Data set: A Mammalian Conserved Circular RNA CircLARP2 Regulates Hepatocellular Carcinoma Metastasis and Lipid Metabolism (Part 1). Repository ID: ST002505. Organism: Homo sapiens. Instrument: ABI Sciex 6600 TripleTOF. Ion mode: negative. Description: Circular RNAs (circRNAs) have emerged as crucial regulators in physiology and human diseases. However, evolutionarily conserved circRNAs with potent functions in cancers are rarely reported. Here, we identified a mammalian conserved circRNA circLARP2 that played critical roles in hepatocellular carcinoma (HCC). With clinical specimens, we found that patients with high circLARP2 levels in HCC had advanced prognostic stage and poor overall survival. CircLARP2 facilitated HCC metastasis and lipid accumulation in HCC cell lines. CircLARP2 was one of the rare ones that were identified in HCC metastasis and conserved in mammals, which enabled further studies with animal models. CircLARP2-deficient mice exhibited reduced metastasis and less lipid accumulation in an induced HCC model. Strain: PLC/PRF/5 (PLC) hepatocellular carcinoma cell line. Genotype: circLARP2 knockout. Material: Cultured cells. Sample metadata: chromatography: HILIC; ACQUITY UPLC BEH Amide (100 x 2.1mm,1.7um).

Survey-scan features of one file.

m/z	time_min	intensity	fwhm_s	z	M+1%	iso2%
978.4948	8.43	3.5e5	7	1	48	-
972.4773	8.43	3.0e5	10	1	82	-
822.4551	8.43	2.0e5	16	-	-	-
826.4914	8.43	1.6e5	17	1	60	-
1506.0690	8.43	1.6e5	17	-	-	-
804.4823	8.43	1.5e5	5	-	-	-
1040.4655	8.43	1.5e5	6	-	-	-
774.1434	8.43	1.2e5	14	-	-	-
787.4771	8.43	1.2e5	6	-	-	-
848.4701	8.43	1.1e5	18	1	76	-
325.1853	8.43	1.1e5	58	-	-	-
1590.0708	8.43	9.7e4	7	-	-	-
728.4520	8.45	2.1e5	5	-	-	-
316.9486	8.45	1.7e5	7	-	-	-
288.9371	8.45	1.1e5	23	-	-	-
852.5672	8.46	7.5e5	9	1	42	12
830.4959	8.46	1.8e5	12	-	-	-
664.4221	8.46	1.5e5	8	-	-	-
767.4406	8.46	1.0e5	4	-	-	-
913.5097	8.48	1.3e5	8	-	-	-
694.4322	8.48	1.3e5	8	-	-	-
995.5127	8.48	1.0e5	8	-	-	-
863.5110	8.50	6.7e5	8	1	41	17
1463.0874	8.50	5.3e5	6	1	103	48
895.5373	8.50	4.3e5	6	1	76	-
780.5779	8.50	1.7e5	6	-	-	-
1548.0818	8.50	1.5e5	7	1	99	-
1573.0869	8.50	1.1e5	8	-	-	-
769.5050	8.50	1.1e5	8	-	-	-
745.5052	8.51	1.2e6	11	1	54	17
1422.1083	8.51	9.1e5	6	1	86	42
1490.0987	8.51	6.9e5	5	1	65	27
791.5103	8.51	5.2e5	11	-	-	-
790.5052	8.51	5.1e5	10	-	-	-
937.5174	8.51	4.6e5	8	1	40	-
1531.0752	8.51	2.8e5	8	1	101	46
867.5433	8.51	2.3e5	8	-	-	-
778.5638	8.51	2.2e5	11	1	46	-
750.5444	8.51	2.2e5	5	-	-	-
674.4809	8.51	1.9e5	6	-	-	-
885.4997	8.51	1.4e5	9	-	-	-
813.4923	8.51	1.3e5	13	-	-	-
311.1695	8.51	1.1e5	43	-	-	-
989.4959	8.51	9.9e4	7	-	-	-
1005.5075	8.51	9.3e4	11	-	-	-
710.4795	8.53	6.5e5	7	1	42	10
723.5261	8.53	5.1e5	7	1	42	37
706.5058	8.53	4.5e5	8	1	34	-
931.4998	8.53	3.9e5	10	1	56	20
1489.1034	8.53	3.1e5	5	-	-	-
1558.0861	8.53	3.0e5	7	1	69	28
999.4889	8.53	2.0e5	10	1	56	-
856.5123	8.53	1.6e5	13	-	-	-
904.5357	8.53	1.5e5	9	-	-	-
1626.0744	8.53	1.1e5	6	-	-	-
1447.0545	8.53	1.1e5	6	-	-	-
765.5787	8.55	7.3e5	8	1	49	11
696.5444	8.55	6.4e5	5	1	40	-
1557.0905	8.55	1.9e5	6	-	-	-
833.5596	8.55	1.6e5	11	-	-	-
705.5570	8.55	1.5e5	8	-	-	-
1599.0641	8.55	9.3e4	7	1	94	-
740.5265	8.57	1.1e6	23	1	47	-
797.5368	8.57	4.6e5	20	-	-	-
780.4823	8.57	2.8e5	20	-	-	-
878.5804	8.57	2.4e5	6	1	51	-
892.6035	8.59	9.9e5	7	1	55	19
846.5972	8.59	4.5e5	7	1	58	-
1125.6944	8.59	3.2e5	6	1	68	-
1079.6889	8.59	2.7e5	6	1	64	-
900.5799	8.59	1.9e5	16	1	57	-
1425.0714	8.59	1.5e5	5	1	94	-
1530.0792	8.59	1.1e5	33	-	-	-
676.4947	8.61	1.2e6	8	1	50	11
804.5049	8.61	8.1e5	7	1	44	-
750.5206	8.61	3.8e5	7	-	-	-
808.5541	8.61	3.2e5	8	1	51	-
939.5249	8.61	2.8e5	10	-	-	-
872.4912	8.61	2.3e5	7	1	62	-
902.5145	8.61	1.5e5	8	-	-	-
960.5899	8.61	1.5e5	5	-	-	-
1407.7259	8.61	1.3e5	7	1	100	-
1493.0639	8.61	1.3e5	4	1	94	-
424.3811	8.62	1.1e6	6	1	34	-
1339.7395	8.62	9.1e5	7	1	66	32
754.4667	8.62	6.9e5	11	1	38	-
854.4976	8.62	3.8e5	8	1	55	-
1261.7239	8.62	2.4e5	8	1	53	51
814.5182	8.62	1.9e5	6	-	-	-
930.5508	8.62	1.2e5	6	-	-	-
1467.0425	8.62	1.1e5	7	-	-	-
1293.7341	8.62	1.0e5	8	-	-	-
492.3675	8.62	9.6e4	7	-	-	-
954.5047	8.64	2.3e5	11	1	67	-
791.5947	8.64	1.6e5	8	-	-	-
1554.0764	8.64	1.4e5	9	1	83	-
1516.0556	8.64	1.3e5	5	1	95	-
1581.0982	8.64	1.3e5	12	-	-	-
1022.4933	8.64	1.3e5	8	-	-	-
823.4585	8.64	1.2e5	6	-	-	-
1640.0832	8.64	1.1e5	15	-	-	-
960.5232	8.66	5.5e5	7	1	46	-
924.6299	8.66	4.1e5	7	1	55	-
878.6258	8.66	2.1e5	6	-	-	-
1028.5117	8.66	1.3e5	8	-	-	-
1084.6668	8.67	9.4e5	7	1	57	23
854.5963	8.67	4.1e5	8	1	53	-
1466.0352	8.67	1.4e5	7	-	-	-
806.5576	8.67	1.4e5	10	-	-	-
927.5256	8.69	8.1e5	8	1	56	18
820.5170	8.69	6.5e5	9	-	-	-
804.4792	8.69	6.0e5	5	1	50	-
1038.6620	8.69	2.7e5	7	1	67	-
995.5133	8.69	2.1e5	7	1	81	-
780.5789	8.69	2.0e5	6	-	-	-
816.5155	8.69	1.7e5	7	1	40	-
1152.6539	8.69	1.5e5	4	1	47	-
1580.0941	8.69	1.4e5	10	-	-	-
989.4960	8.69	1.2e5	10	-	-	-
821.5209	8.71	1.0e6	8	1	46	15
732.5217	8.71	4.7e5	19	-	-	-
748.5715	8.71	2.9e5	13	1	32	-
648.4995	8.71	2.5e5	8	1	36	-
782.5371	8.71	2.5e5	8	-	-	-
226.9663	8.71	9.4e4	23	-	-	-
759.5683	8.73	1.1e6	7	1	43	13
935.5692	8.73	2.4e5	8	1	51	-
699.5464	8.73	2.0e5	7	1	71	-
552.5018	8.73	1.0e5	5	-	-	-
918.5513	8.74	7.4e5	9	1	62	25
664.4223	8.74	2.9e5	7	1	29	-
598.5072	8.74	2.9e5	7	1	55	-
694.4325	8.74	2.6e5	6	-	-	-
846.5326	8.74	2.4e5	6	-	-	-
986.5386	8.74	2.2e5	9	1	44	-
835.5729	8.74	1.6e5	8	-	-	-
1586.0623	8.74	1.3e5	13	1	65	-
796.5540	8.74	1.1e5	7	-	-	-
634.4102	8.74	1.0e5	7	-	-	-
718.4846	8.76	1.1e6	7	1	47	21
898.5066	8.76	5.2e5	10	1	28	-
792.5180	8.76	5.0e5	11	1	53	20
721.5061	8.76	3.7e5	7	-	-	-
892.4901	8.76	2.7e5	9	-	-	-
752.5024	8.76	2.6e5	9	1	43	38
540.4650	8.76	2.5e5	7	1	37	-
1480.0629	8.76	2.1e5	8	1	120	-
960.4763	8.76	1.8e5	10	-	-	-
930.5051	8.76	1.5e5	10	-	-	-
1492.0604	8.76	1.4e5	8	-	-	-
1568.0917	8.76	1.3e5	6	1	145	-
880.6100	8.76	1.3e5	8	-	-	-
980.5206	8.76	1.2e5	10	-	-	-
1004.5109	8.76	1.1e5	14	-	-	-
1577.0681	8.76	1.0e5	13	1	99	-
840.5344	8.76	1.0e5	8	-	-	-
868.5354	8.78	9.6e5	25	-	-	-
832.5579	8.78	4.2e5	7	-	-	-
936.5230	8.78	3.3e5	22	-	-	-
966.4942	8.78	2.2e5	9	1	50	-
1518.0780	8.78	1.8e5	15	1	111	-
1548.0524	8.78	1.2e5	7	1	107	-
846.4934	8.78	1.1e5	10	-	-	-
1028.4627	8.78	1.1e5	8	-	-	-
301.9196	8.78	1.1e5	7	-	-	-
876.5099	8.78	9.9e4	8	-	-	-
831.5537	8.80	4.6e5	7	-	-	-
939.5251	8.80	4.3e5	7	1	58	-
756.5212	8.80	2.3e5	7	-	-	-
794.5593	8.80	1.5e5	7	-	-	-
977.5413	8.80	1.3e5	12	-	-	-
1007.5124	8.80	1.1e5	6	-	-	-
953.5412	8.81	6.1e5	14	1	50	18
820.5532	8.81	5.3e5	7	-	-	-
876.5782	8.81	5.0e5	14	1	56	-
915.5279	8.81	2.4e5	8	1	54	-
1297.7692	8.81	1.8e5	6	1	85	-
1015.5124	8.81	1.6e5	9	-	-	-
998.4926	8.81	1.2e5	19	-	-	-
753.5349	8.81	1.0e5	6	-	-	-
843.5438	8.83	4.8e5	5	1	42	-
819.5414	8.83	1.6e5	18	-	-	-
718.5487	8.83	1.4e5	7	-	-	-
880.5348	8.83	1.2e5	6	-	-	-
926.5947	8.83	1.2e5	6	1	65	-
1177.6868	8.85	1.0e6	7	1	65	21
1099.6702	8.85	3.1e5	7	1	56	50
823.5483	8.85	2.2e5	7	-	-	-
1021.5279	8.85	1.5e5	14	1	95	-
818.5371	8.85	1.5e5	10	-	-	-
860.6413	8.85	1.2e5	10	-	-	-
1398.8151	8.85	9.8e4	6	-	-	-
815.5087	8.87	3.0e5	14	-	-	-
1245.6732	8.87	2.3e5	6	1	80	-
804.5783	8.87	1.2e5	31	1	63	-
1126.6889	8.87	1.1e5	5	-	-	-
842.4547	8.87	9.2e4	5	-	-	-
780.4827	8.89	3.9e5	9	1	57	-
1450.8085	8.89	2.8e5	7	1	79	38
524.4699	8.89	2.6e5	7	1	49	-
570.4757	8.89	2.1e5	6	-	-	-
965.5415	8.89	1.8e5	12	1	49	-
766.5051	8.89	1.6e5	14	-	-	-
478.4286	8.89	1.3e5	6	-	-	-
491.3612	8.89	1.1e5	48	-	-	-
848.4697	8.89	1.0e5	6	-	-	-
956.5193	8.89	1.0e5	10	-	-	-
675.5181	8.89	9.7e4	7	-	-	-
1132.6827	8.89	9.7e4	7	-	-	-
894.5502	8.90	5.1e5	16	1	58	-
924.5246	8.90	3.6e5	7	1	37	-
706.4836	8.90	3.5e5	7	1	53	-
962.5380	8.90	1.7e5	7	1	54	-
918.5050	8.90	1.6e5	13	1	55	-
778.5195	8.90	1.4e5	9	-	-	-
779.5216	8.90	1.2e5	22	1	52	-
992.5092	8.90	1.1e5	12	-	-	-
888.5635	8.92	3.0e5	15	-	-	-
784.5532	8.92	2.3e5	15	-	-	-
1545.0921	8.92	1.5e5	13	-	-	-
768.4830	8.92	1.3e5	8	-	-	-
1506.0732	8.92	1.1e5	13	-	-	-
814.4941	8.92	9.5e4	15	-	-	-
876.6134	8.94	9.4e5	6	1	58	16
766.5412	8.94	5.9e5	16	1	53	14
900.5789	8.94	2.4e5	7	1	53	-
990.6022	8.94	2.1e5	8	1	63	-
1198.6318	8.94	2.0e5	7	-	-	-
804.4830	8.95	9.8e5	7	1	45	-
1058.6442	8.95	6.8e5	6	1	66	50
1204.6482	8.95	5.2e5	6	1	53	20
1090.6537	8.95	2.6e5	6	1	62	-
1152.6283	8.95	2.3e5	8	1	71	-
1085.6632	8.95	1.7e5	5	1	83	-
858.5708	8.95	1.6e5	8	-	-	-
618.4523	8.95	1.5e5	6	-	-	-
724.4961	8.95	1.3e5	7	1	49	-
1481.0479	8.95	1.1e5	6	-	-	-
221.1549	8.95	9.9e4	13	-	-	-
821.6061	8.97	5.1e5	6	1	47	-
872.4689	8.97	2.1e5	7	1	54	-
1191.7753	8.97	2.1e5	5	1	77	-
866.4538	8.97	1.5e5	8	1	75	-
719.4495	8.97	1.5e5	6	1	69	-
1179.7420	8.99	1.2e6	6	1	64	25
733.5044	8.99	2.6e5	8	1	45	-
737.5757	8.99	1.6e5	5	-	-	-
902.5939	8.99	1.5e5	8	1	83	-
1195.7353	8.99	1.2e5	6	1	60	-
1247.7300	8.99	1.0e5	4	-	-	-
735.5708	9.01	9.0e5	7	-	-	-
758.5371	9.01	6.3e5	11	1	33	-
820.5519	9.01	6.1e5	7	1	58	-
720.5221	9.01	4.2e5	7	1	42	-
798.5358	9.01	2.9e5	9	-	-	-
675.5474	9.01	2.0e5	6	1	33	-
456.4075	9.01	1.6e5	5	-	-	-
566.4806	9.01	1.6e5	7	-	-	-
906.5514	9.01	1.1e5	10	-	-	-
433.2643	9.01	1.0e5	4	-	-	-
841.5247	9.02	7.9e5	16	-	-	-
810.5303	9.02	7.4e5	12	1	52	-
772.5164	9.02	6.8e5	10	-	-	-
684.5444	9.02	6.5e5	6	1	57	-
491.3432	9.02	3.8e5	6	1	34	-
843.5282	9.02	3.0e5	8	1	29	-
864.5795	9.02	3.0e5	9	1	56	-
761.5569	9.02	2.2e5	9	-	-	-
875.5611	9.02	1.4e5	6	-	-	-
1556.0931	9.02	1.3e5	25	-	-	-
904.4942	9.02	1.0e5	7	-	-	-
830.4970	9.04	8.7e5	5	1	52	-
680.4896	9.04	4.1e5	7	1	35	-
716.5710	9.04	2.7e5	7	1	49	-
796.5160	9.04	1.6e5	9	-	-	-
898.4869	9.04	1.5e5	4	-	-	-
1408.8358	9.04	1.4e5	10	1	56	-
889.5823	9.04	1.1e5	5	-	-	-
927.5252	9.06	9.9e5	5	1	44	18
977.5423	9.06	6.7e5	5	1	49	-
550.4861	9.06	6.0e5	9	1	35	-
596.4909	9.06	4.3e5	8	1	46	-
822.5297	9.06	2.7e5	9	1	51	-
780.5788	9.06	2.3e5	7	-	-	-
760.4940	9.06	2.2e5	5	1	44	-
989.4957	9.06	1.8e5	4	-	-	-
863.5496	9.06	1.4e5	6	-	-	-
586.4634	9.06	1.1e5	4	-	-	-
986.5391	9.08	4.9e5	5	1	65	-
840.5344	9.08	3.1e5	5	-	-	-
1665.1046	9.08	3.0e5	4	-	-	-
846.5676	9.08	2.0e5	4	-	-	-
1595.1134	9.08	1.9e5	4	-	-	-
1606.1099	9.08	1.8e5	7	1	59	-
1579.1022	9.08	1.7e5	7	-	-	-
1656.1285	9.09	8.7e5	5	1	123	63
794.5606	9.09	4.6e5	6	1	55	-
980.5220	9.09	4.5e5	5	1	53	-
1580.0975	9.09	4.1e5	5	1	45	45
1568.0717	9.09	3.8e5	4	1	86	-
851.0164	9.09	3.2e5	5	-	-	-
746.5369	9.09	2.2e5	5	-	-	-
1273.7673	9.09	2.2e5	5	-	-	-
1691.1170	9.09	2.2e5	3	-	-	-
1648.0916	9.09	1.2e5	4	-	-	-
1622.1260	9.11	5.7e5	4	-	-	-
1563.1089	9.11	4.1e5	4	-	-	-
884.5453	9.11	3.8e5	4	-	-	-
1491.1158	9.11	2.6e5	4	1	109	-
1613.1212	9.11	2.6e5	4	1	104	-
1465.0820	9.13	4.3e5	5	1	79	-
695.4878	9.13	2.5e5	7	-	-	-
1588.1220	9.15	8.4e5	9	1	122	56
877.5293	9.15	7.3e5	12	1	65	-
1511.1197	9.15	4.7e5	7	1	82	-
674.5146	9.15	4.1e5	13	-	-	-
1476.1055	9.15	3.5e5	5	1	103	53
1504.1201	9.15	3.3e5	6	-	-	-
1529.1309	9.15	2.7e5	10	-	-	-
688.4948	9.16	1.1e6	9	1	57	-
747.2079	9.16	1.0e6	7	1	49	-
737.5395	9.16	1.0e6	11	1	45	-
694.4847	9.18	5.9e5	12	-	-	-
764.5579	9.18	4.5e5	8	-	-	-
644.4689	9.18	4.4e5	7	-	-	-
687.8807	9.18	4.2e5	4	-	-	-
765.5238	9.18	4.0e5	9	-	-	-
752.5757	9.18	2.9e5	5	-	-	-
249.9783	9.18	2.8e5	6	-	-	-
912.5695	9.19	1.1e6	13	1	49	-
732.5003	9.19	1.1e6	8	1	60	-
724.4947	9.19	9.6e5	4	1	50	-
700.5304	9.19	5.4e5	10	-	-	-
761.5361	9.21	7.2e5	8	-	-	-
668.4671	9.21	3.9e5	6	-	-	-
1530.1437	9.21	3.1e5	10	-	-	-
770.5152	9.22	1.1e6	8	1	63	-
674.4789	9.22	7.3e5	14	1	49	-
670.4842	9.22	4.3e5	6	-	-	-
265.1484	9.22	4.2e5	10	-	-	-
293.1766	9.22	2.7e5	29	-	-	-
1612.1510	9.24	8.6e5	6	1	119	54
1582.1115	9.24	6.6e5	6	1	83	-
765.5774	9.24	6.5e5	6	1	52	-
812.5266	9.24	6.1e5	4	-	-	-
784.5159	9.24	5.9e5	9	-	-	-
822.5710	9.24	5.3e5	10	-	-	-
818.5636	9.24	4.5e5	10	-	-	-
750.9143	9.24	3.4e5	6	-	-	-
701.5326	9.26	5.3e5	10	-	-	-
944.5665	9.26	4.1e5	6	-	-	-
937.5833	9.26	3.6e5	4	-	-	-
1537.1022	9.27	1.1e6	6	1	107	68
974.6061	9.27	9.8e5	5	-	-	-
1540.0607	9.27	8.0e5	4	1	126	-
856.5124	9.27	5.7e5	7	1	67	-
231.9319	9.27	4.9e5	5	-	-	-
1521.0884	9.27	4.3e5	5	1	104	-
762.5405	9.27	3.9e5	4	-	-	-
1548.1085	9.29	3.1e5	5	-	-	-
1566.0789	9.30	9.2e5	6	1	135	90
1638.1676	9.30	4.5e5	4	1	96	-
734.5378	9.32	4.5e5	5	-	-	-
848.5855	9.32	4.2e5	4	-	-	-
776.9687	9.34	9.6e5	8	-	-	-
722.5358	9.34	8.8e5	6	1	44	-
766.5152	9.34	5.5e5	5	-	-	-
714.5579	9.35	9.9e5	9	1	39	-
1576.0811	9.35	7.1e5	9	-	-	-
1505.1316	9.35	6.1e5	8	1	88	47
906.5068	9.35	5.0e5	13	1	81	-
1578.0892	9.35	3.9e5	7	-	-	-
717.4745	9.37	7.2e5	10	-	-	-
953.5391	9.37	7.1e5	8	1	59	-
746.5377	9.37	3.9e5	12	-	-	-
1542.1093	9.37	3.4e5	7	1	108	-
885.0601	9.38	3.4e5	5	-	-	-
899.5687	9.43	9.9e5	10	1	68	-
1643.1177	9.43	8.5e5	7	1	119	51
1070.6877	9.43	8.4e5	6	-	-	-
659.5151	9.43	7.2e5	7	1	40	-
508.4751	9.43	4.9e5	4	-	-	-
894.5511	9.45	3.6e5	5	-	-	-
217.8578	9.45	3.4e5	13	-	-	-
1492.0644	9.48	6.1e5	10	1	94	-
712.4954	9.48	5.9e5	8	1	53	-
748.5576	9.49	8.1e5	14	-	-	-
802.1665	9.49	6.8e5	13	1	56	-
673.4836	9.49	6.0e5	13	1	47	-
758.5129	9.49	5.5e5	4	-	-	-
776.1703	9.49	4.6e5	14	-	-	-
865.5825	9.49	4.3e5	11	-	-	-
1518.0807	9.51	8.0e5	10	1	111	-
810.5894	9.51	6.1e5	5	-	-	-
726.5105	9.51	4.5e5	17	-	-	-
1478.0629	9.53	1.0e6	7	1	104	70
1452.0469	9.53	7.0e5	7	1	115	-
920.5681	9.53	3.2e5	9	-	-	-
1628.1165	9.53	2.4e5	14	-	-	-
786.5679	9.54	5.5e5	11	1	40	-
